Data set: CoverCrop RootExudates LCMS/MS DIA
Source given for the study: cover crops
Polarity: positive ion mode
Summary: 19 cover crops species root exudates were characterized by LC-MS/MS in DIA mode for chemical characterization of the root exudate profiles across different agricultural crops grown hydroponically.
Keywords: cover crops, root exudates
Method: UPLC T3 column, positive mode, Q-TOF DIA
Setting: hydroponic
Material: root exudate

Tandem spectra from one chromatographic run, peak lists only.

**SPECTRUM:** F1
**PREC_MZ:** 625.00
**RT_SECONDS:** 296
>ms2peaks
233.2016/999
151.1232/560
365.1936/352
69.0449/238
553.3201/186
234.2049/167
311.1828/157
307.1524/153
384.2032/140
567.2986/117
END

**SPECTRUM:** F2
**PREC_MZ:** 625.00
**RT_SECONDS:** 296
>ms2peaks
233.2018/999
151.1230/573
365.1936/297
69.0450/235
234.2050/162
553.3194/158
567.2990/150
386.1970/118
361.2200/115
307.1521/107
END

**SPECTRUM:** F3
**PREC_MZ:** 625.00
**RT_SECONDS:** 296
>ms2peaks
233.2015/999
151.1231/588
365.1934/323
386.1965/271
69.0450/239
567.2983/216
553.3188/195
537.3416/187
234.2046/163
361.2190/142
END

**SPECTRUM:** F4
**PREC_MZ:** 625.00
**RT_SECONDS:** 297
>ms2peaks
233.2017/999
386.1965/705
151.1230/563
365.1936/492
567.2990/380
553.3184/358
537.3424/312
69.0450/233
389.1458/233
361.2185/227
END

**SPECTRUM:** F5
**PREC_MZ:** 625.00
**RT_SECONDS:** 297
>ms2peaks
386.1968/999
233.2020/531
365.1937/485
553.3195/451
567.3000/392
151.1231/322
387.2001/280
537.3420/252
302.2122/202
361.2204/200
END

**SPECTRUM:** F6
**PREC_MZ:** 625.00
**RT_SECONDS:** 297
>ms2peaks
386.1968/999
365.1937/372
553.3196/370
567.2990/344
302.2122/298
387.1995/261
233.2019/227
443.2192/178
375.1996/170
311.1830/169
END

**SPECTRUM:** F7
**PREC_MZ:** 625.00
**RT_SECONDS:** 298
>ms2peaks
386.1960/999
302.2115/579
553.3188/547
443.2186/505
365.1938/494
378.2270/465
567.2983/447
311.1831/299
375.1996/244
387.1992/239
END

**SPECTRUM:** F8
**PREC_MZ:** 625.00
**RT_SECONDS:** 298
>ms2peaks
553.3192/999
378.2274/983
443.2180/964
302.2115/898
386.1964/726
365.1934/623
567.2979/551
326.1755/481
311.1832/438
375.1995/324
END

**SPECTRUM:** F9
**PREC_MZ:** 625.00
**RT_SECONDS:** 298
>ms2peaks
553.3193/999
378.2274/675
326.1753/654
443.2179/653
302.2115/491
365.1935/443
567.2982/374
554.3223/235
311.1832/234
386.1959/217
END

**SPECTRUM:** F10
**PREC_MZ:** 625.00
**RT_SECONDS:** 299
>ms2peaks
553.3194/999
326.1753/613
365.1936/350
443.2183/347
378.2274/307
567.2986/260
554.3231/251
302.2114/187
375.2003/143
327.1790/137
END

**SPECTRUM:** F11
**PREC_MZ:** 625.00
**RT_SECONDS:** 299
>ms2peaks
553.3193/999
326.1752/457
365.1934/299
567.2985/260
554.3226/241
443.2189/157
91.0547/115
378.2272/112
375.1990/103
327.1783/95
END

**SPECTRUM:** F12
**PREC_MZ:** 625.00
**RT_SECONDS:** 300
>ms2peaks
553.3194/999
567.2984/385
365.1934/380
326.1751/368
554.3226/248
91.0545/175
375.1995/120
147.0444/99
568.3023/98
307.1525/86
END

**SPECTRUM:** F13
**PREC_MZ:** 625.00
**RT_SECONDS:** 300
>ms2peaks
553.3194/999
365.1936/613
567.2988/575
326.1750/292
91.0547/288
554.3216/238
147.0440/164
452.2040/150
375.1994/148
381.1882/140
END

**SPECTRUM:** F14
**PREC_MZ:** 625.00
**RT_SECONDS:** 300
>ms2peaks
553.3193/999
365.1936/827
567.2986/674
91.0545/396
445.2054/317
452.2049/303
147.0447/250
554.3232/244
375.1991/233
208.1120/212
END

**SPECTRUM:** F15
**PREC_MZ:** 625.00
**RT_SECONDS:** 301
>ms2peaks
553.3200/999
365.1937/800
567.2994/557
445.2054/419
452.2059/354
91.0546/271
554.3217/229
381.1869/196
171.0659/180
375.1983/169
END

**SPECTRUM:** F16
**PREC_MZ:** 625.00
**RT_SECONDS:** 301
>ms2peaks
553.3199/999
365.1940/728
567.2986/418
452.2052/391
445.2051/385
554.3234/256
171.0661/186
91.0548/166
307.1525/140
600.2457/137
END

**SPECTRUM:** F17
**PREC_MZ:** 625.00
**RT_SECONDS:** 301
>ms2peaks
553.3196/999
365.1938/628
452.2045/420
567.2986/361
445.2048/249
554.3237/238
171.0655/196
406.2161/140
307.1519/132
600.2458/117
END

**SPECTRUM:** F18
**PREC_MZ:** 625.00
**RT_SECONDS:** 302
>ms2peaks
553.3196/999
365.1937/554
452.2053/361
567.2992/337
554.3239/246
171.0657/195
406.2170/170
307.1521/143
600.2454/121
445.2049/113
END

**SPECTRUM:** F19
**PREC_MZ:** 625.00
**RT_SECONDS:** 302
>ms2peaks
553.3195/999
365.1938/574
567.2986/379
171.0656/303
452.2046/265
554.3224/233
406.2166/229
149.0242/174
307.1522/156
600.2433/150
END

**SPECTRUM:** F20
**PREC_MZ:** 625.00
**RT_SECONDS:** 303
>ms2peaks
553.3193/999
365.1937/931
171.0655/752
567.2991/591
149.0234/394
406.2160/287
600.2446/272
207.0660/269
554.3229/245
447.1295/237
END

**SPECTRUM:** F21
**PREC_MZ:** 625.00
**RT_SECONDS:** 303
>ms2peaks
171.0655/999
365.1937/960
149.0238/625
553.3194/532
567.2991/484
207.0660/407
421.1109/332
447.1297/330
600.2440/329
229.0479/327
END

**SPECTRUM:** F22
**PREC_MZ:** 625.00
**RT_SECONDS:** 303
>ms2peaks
365.1940/999
171.0656/895
149.0237/726
207.0659/431
421.1109/395
229.0478/368
447.1295/317
285.0765/293
600.2444/285
307.1521/282
END

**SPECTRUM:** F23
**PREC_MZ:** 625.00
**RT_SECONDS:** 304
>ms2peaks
365.1942/999
171.0658/612
149.0237/566
207.0660/326
421.1114/276
229.0484/256
307.1521/242
447.1301/193
600.2449/192
121.0290/184
END

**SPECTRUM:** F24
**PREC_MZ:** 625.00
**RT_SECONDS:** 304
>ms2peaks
365.1938/999
171.0658/394
149.0236/359
307.1522/243
207.0663/226
366.1974/199
421.1117/197
229.0482/186
347.1844/150
447.1303/143
END

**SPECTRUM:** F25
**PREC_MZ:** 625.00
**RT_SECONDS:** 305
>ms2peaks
365.1934/999
171.0653/405
149.0237/268
421.1098/233
307.1520/227
207.0662/211
366.1969/193
603.3885/191
229.0478/183
611.3245/170
END

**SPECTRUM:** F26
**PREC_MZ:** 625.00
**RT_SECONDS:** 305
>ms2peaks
365.1937/999
171.0658/587
603.3889/453
421.1108/418
597.3467/345
207.0661/319
563.3773/307
229.0480/305
611.3250/300
149.0237/292
END

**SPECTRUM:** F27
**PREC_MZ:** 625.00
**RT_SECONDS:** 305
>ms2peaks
365.1937/999
563.3773/780
603.3889/779
171.0655/728
421.1112/668
597.3452/570
611.3249/522
207.0661/473
471.3461/459
149.0237/451
END

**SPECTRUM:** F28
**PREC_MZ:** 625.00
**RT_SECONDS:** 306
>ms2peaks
563.3776/999
421.1112/778
365.1939/697
603.3890/665
611.3248/635
597.3482/601
229.0482/574
171.0657/546
547.8619/498
207.0660/488
END

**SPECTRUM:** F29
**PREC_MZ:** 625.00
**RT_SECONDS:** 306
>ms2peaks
563.3784/999
421.1110/973
229.0474/913
597.3478/885
611.3257/813
365.1937/700
207.0657/671
149.0238/665
547.8628/628
311.1830/582
END

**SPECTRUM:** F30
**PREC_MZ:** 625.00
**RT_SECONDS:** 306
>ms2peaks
597.3466/999
229.0475/766
421.1113/692
207.0658/591
149.0237/584
563.3776/541
611.3254/486
365.1947/410
547.8619/382
311.1830/335
END
